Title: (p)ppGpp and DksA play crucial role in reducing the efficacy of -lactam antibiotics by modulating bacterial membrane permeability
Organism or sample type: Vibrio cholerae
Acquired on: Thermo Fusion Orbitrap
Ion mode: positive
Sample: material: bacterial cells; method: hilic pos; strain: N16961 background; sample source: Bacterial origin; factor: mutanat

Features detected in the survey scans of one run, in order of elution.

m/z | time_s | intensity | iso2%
817.0769 | 153 | 2.7e4 | -
713.5663 | 153 | 2.4e4 | -
469.5598 | 153 | 1.9e4 | -
475.5512 | 153 | 1.7e4 | -
661.0617 | 153 | 1.3e4 | -
602.0675 | 153 | 9.9e3 | -
496.0611 | 153 | 7.1e3 | -
137.0652 | 153 | 6.3e3 | -
738.5694 | 153 | 6.3e3 | -
791.5727 | 153 | 6.0e3 | -
339.0487 | 155 | 6.1e4 | -
604.0651 | 155 | 4.9e4 | -
417.5553 | 155 | 4.1e4 | -
341.0453 | 155 | 3.1e4 | -
311.5487 | 155 | 2.7e4 | -
551.5601 | 155 | 2.4e4 | -
138.0429 | 155 | 2.2e4 | -
978.0833 | 155 | 2.2e4 | -
715.5623 | 155 | 1.8e4 | -
716.5623 | 155 | 1.7e4 | -
711.5683 | 155 | 1.7e4 | -
722.0516 | 155 | 1.6e4 | -
977.0848 | 155 | 1.5e4 | -
825.0637 | 155 | 1.4e4 | -
868.0823 | 155 | 1.3e4 | -
284.0471 | 155 | 1.1e4 | -
485.0175 | 155 | 6.7e3 | -
141.0669 | 155 | 5.7e3 | -
688.5633 | 155 | 4.6e3 | -
288.0053 | 155 | 4.5e3 | -
366.5490 | 156 | 5.6e4 | -
471.5571 | 156 | 5.4e4 | -
549.0647 | 156 | 5.3e4 | -
450.0479 | 156 | 5.3e4 | -
473.5540 | 156 | 4.9e4 | -
392.0520 | 156 | 4.5e4 | -
420.5507 | 156 | 4.4e4 | -
664.0576 | 156 | 4.2e4 | -
821.0702 | 156 | 3.7e4 | 79
367.5475 | 156 | 3.4e4 | -
553.5573 | 156 | 3.4e4 | -
552.5588 | 156 | 3.3e4 | -
980.0805 | 156 | 3.1e4 | 87
397.0447 | 156 | 3.1e4 | -
474.5524 | 156 | 3.1e4 | -
196.0671 | 156 | 2.9e4 | -
873.5748 | 156 | 2.9e4 | -
869.0808 | 156 | 2.9e4 | -
611.0544 | 156 | 2.8e4 | -
558.0515 | 156 | 2.8e4 | -
312.5472 | 156 | 2.6e4 | -
872.5759 | 156 | 2.5e4 | -
421.5494 | 156 | 2.5e4 | -
712.5673 | 156 | 2.3e4 | -
90.0608 | 156 | 2.2e4 | -
291.0382 | 156 | 2.1e4 | -
984.0745 | 156 | 1.5e4 | -
550.5618 | 156 | 1.4e4 | -
870.5784 | 156 | 1.3e4 | -
249.0704 | 156 | 1.3e4 | -
659.0643 | 156 | 1.3e4 | -
247.0733 | 156 | 1.2e4 | -
362.5550 | 156 | 8.9e3 | -
795.5672 | 156 | 8.9e3 | -
560.0483 | 156 | 6.4e3 | -
472.0552 | 156 | 6.2e3 | -
178.0406 | 156 | 6.1e3 | -
766.0708 | 156 | 5.8e3 | -
713.2980 | 156 | 5.8e3 | -
827.0617 | 156 | 5.6e3 | -
992.5427 | 156 | 4.9e3 | -
391.2843 | 156 | 4.4e3 | -
234.0408 | 158 | 4.6e4 | -
71.0372 | 158 | 3.6e4 | -
819.0737 | 158 | 3.6e4 | -
581.5582 | 158 | 1.2e4 | -
183.0347 | 158 | 1.1e4 | -
880.0646 | 158 | 1.0e4 | -
126.0374 | 158 | 5.9e3 | -
982.5762 | 158 | 5.4e3 | -
344.0414 | 160 | 5.1e4 | -
815.0790 | 160 | 1.2e4 | -
343.0418 | 160 | 7.8e3 | -
728.5236 | 160 | 5.5e3 | -
290.0381 | 160 | 5.2e3 | -
495.0629 | 162 | 5.8e4 | -
194.0701 | 162 | 3.1e4 | -
286.0441 | 162 | 1.7e4 | -
73.0343 | 162 | 1.5e4 | -
452.0449 | 162 | 1.4e4 | -
668.0515 | 162 | 7.5e3 | -
889.5313 | 162 | 5.8e3 | -
472.5555 | 163 | 6.0e4 | -
876.5698 | 163 | 1.7e4 | -
307.9735 | 163 | 1.6e4 | -
502.0518 | 163 | 1.5e4 | -
203.1775 | 163 | 1.3e4 | -
236.0379 | 163 | 9.5e3 | -
377.0137 | 163 | 6.9e3 | -
559.0499 | 163 | 6.3e3 | -
